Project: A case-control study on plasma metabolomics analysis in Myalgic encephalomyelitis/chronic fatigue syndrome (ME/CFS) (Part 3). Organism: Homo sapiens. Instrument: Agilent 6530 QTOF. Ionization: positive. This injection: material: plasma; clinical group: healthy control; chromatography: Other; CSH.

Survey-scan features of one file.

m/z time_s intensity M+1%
450.355 693 2.7e3 -
300.147 694 6.2e3 -
352.108 694 3.3e3 -
160.085 694 2.2e3 -
153.134 694 3.5e3 -
960.863 694 2.2e3 -
440.214 695 5.5e3 -
991.943 695 3.5e3 41
254.244 695 3.3e3 -
1017.957 695 3.2e3 42
467.251 695 2.1e3 -
390.288 695 3.5e3 -
959.874 696 2.9e3 -
381.282 696 2.9e3 -
140.904 696 2.7e3 -
990.937 696 5.6e3 -
908.857 696 4.5e3 40
551.629 696 2.3e3 -
301.287 696 2.2e3 -
1016.954 697 4.6e3 -
1002.936 697 7.1e3 72
436.334 697 2.8e3 -
960.876 698 2.7e3 -
256.820 698 4.1e3 -
254.822 698 3.1e3 -
1028.948 698 2.5e3 71
258.819 698 2.5e3 -
390.282 699 4.4e3 -
265.144 699 2.9e3 -
470.470 699 4.5e3 -
283.264 699 3.3e3 -
456.453 700 5.2e3 -
200.079 700 2.1e3 -
356.349 700 5.8e3 -
140.902 700 2.8e3 -
134.098 700 2.7e3 -
214.091 700 2.2e3 -
239.146 700 2.2e3 -
959.888 701 4.7e3 -
958.878 701 4.2e3 -
